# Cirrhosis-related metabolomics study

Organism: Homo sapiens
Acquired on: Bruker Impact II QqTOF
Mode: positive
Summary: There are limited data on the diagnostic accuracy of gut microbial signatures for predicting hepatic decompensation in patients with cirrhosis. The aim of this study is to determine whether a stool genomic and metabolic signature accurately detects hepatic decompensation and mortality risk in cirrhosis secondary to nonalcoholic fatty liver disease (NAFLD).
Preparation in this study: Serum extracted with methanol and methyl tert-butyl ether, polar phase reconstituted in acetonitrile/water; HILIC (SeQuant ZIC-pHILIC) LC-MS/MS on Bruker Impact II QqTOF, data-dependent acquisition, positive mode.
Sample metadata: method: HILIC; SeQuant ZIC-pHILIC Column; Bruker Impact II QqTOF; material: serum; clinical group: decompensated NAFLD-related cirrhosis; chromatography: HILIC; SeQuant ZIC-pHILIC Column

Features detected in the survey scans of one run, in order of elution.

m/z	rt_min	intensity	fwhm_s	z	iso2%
636.451	2.04	3.1e3	24	3	-
574.909	2.04	3.0e3	18	2	-
457.331	2.04	2.9e3	30	-	-
578.413	2.04	2.9e3	27	3	-
809.573	2.04	2.7e3	36	-	-
931.648	2.04	2.7e3	15	-	-
567.902	2.04	2.7e3	15	-	-
563.738	2.04	2.6e3	15	-	-
967.683	2.04	2.5e3	12	-	-
602.765	2.04	2.5e3	18	3	-
559.067	2.04	2.5e3	18	-	-
954.666	2.04	2.5e3	21	-	-
313.161	2.09	1.2e4	15	-	-
584.270	2.09	1.1e4	74	-	-
560.404	2.09	1.0e4	18	1	-
604.431	2.09	1.0e4	21	1	-
648.458	2.09	1.0e4	18	1	-
516.377	2.09	9.0e3	24	1	-
692.485	2.09	8.1e3	21	1	-
472.353	2.09	6.8e3	15	-	-
736.513	2.09	6.7e3	21	1	-
464.292	2.09	5.1e3	18	-	-
370.286	2.09	5.0e3	18	-	-
780.541	2.09	4.9e3	21	1	-
838.580	2.09	4.1e3	24	-	-
564.384	2.09	3.6e3	18	-	-
627.112	2.09	3.4e3	15	3	-
651.793	2.09	3.3e3	24	-	-
494.348	2.09	3.3e3	24	-	-
852.098	2.09	3.3e3	18	2	-
612.435	2.09	3.3e3	24	-	-
751.534	2.09	3.2e3	39	-	-
699.829	2.09	3.1e3	15	3	-
631.782	2.09	3.0e3	18	-	-
824.569	2.09	3.0e3	27	-	-
597.760	2.09	2.9e3	15	3	-
795.562	2.09	2.9e3	45	-	-
675.811	2.09	2.8e3	27	3	-
661.135	2.09	2.8e3	21	-	-
685.151	2.09	2.8e3	15	3	-
709.503	2.09	2.7e3	27	3	-
592.424	2.09	2.7e3	21	-	-
695.159	2.09	2.6e3	21	3	-
882.614	2.09	2.6e3	21	-	-
665.805	2.09	2.5e3	18	3	-
607.764	2.09	2.5e3	18	-	-
443.316	2.09	2.5e3	24	-	-
585.277	2.14	1.8e4	42	1	-
502.364	2.14	1.3e4	18	1	-
458.337	2.14	1.2e4	18	1	-
546.390	2.14	1.1e4	18	1	-
590.417	2.14	9.4e3	18	-	-
598.284	2.14	9.3e3	33	-	-
634.444	2.14	9.0e3	18	1	-
414.312	2.14	8.9e3	18	-	-
303.223	2.14	6.9e3	15	-	-
678.472	2.14	6.6e3	21	1	-
309.233	2.14	6.3e3	15	-	-
219.128	2.14	5.6e3	12	-	-
547.355	2.14	5.2e3	15	-	-
722.501	2.14	5.1e3	24	1	-
285.212	2.14	4.0e3	15	-	-
766.528	2.14	3.5e3	15	-	-
656.461	2.14	3.5e3	21	-	-
445.286	2.14	3.2e3	15	-	-
758.535	2.14	3.1e3	27	-	-
787.555	2.14	3.0e3	30	-	-
724.512	2.14	2.9e3	33	-	-
671.139	2.14	2.9e3	18	3	-
641.787	2.14	2.8e3	24	3	-
738.523	2.14	2.8e3	27	-	-
753.532	2.14	2.8e3	21	-	-
743.856	2.14	2.6e3	15	-	-
729.182	2.14	2.6e3	15	3	-
529.344	2.14	2.5e3	12	-	-
400.296	2.19	1.7e4	18	1	-
444.323	2.19	1.5e4	18	1	-
488.349	2.19	1.4e4	18	1	-
532.375	2.19	1.0e4	18	1	-
356.270	2.19	1.0e4	15	-	-
599.292	2.19	9.4e3	36	-	-
289.207	2.19	7.8e3	12	-	-
576.402	2.19	7.8e3	21	-	-
597.277	2.19	7.0e3	36	-	-
620.430	2.19	6.2e3	21	1	-
339.243	2.19	4.9e3	12	-	-
664.457	2.19	4.6e3	21	-	-
271.196	2.19	4.2e3	12	-	-
462.313	2.19	4.1e3	21	-	-
595.262	2.19	3.4e3	36	-	-
708.485	2.19	3.2e3	27	-	-
690.819	2.19	3.1e3	18	-	-
739.187	2.19	2.8e3	30	3	-
710.497	2.19	2.8e3	21	-	-
768.543	2.19	2.7e3	45	-	-
705.164	2.19	2.7e3	24	-	-
228.201	2.24	1.6e4	21	-	-
251.191	2.24	1.4e4	15	-	-
295.218	2.24	6.4e3	18	-	-
562.388	2.24	4.9e3	18	-	-
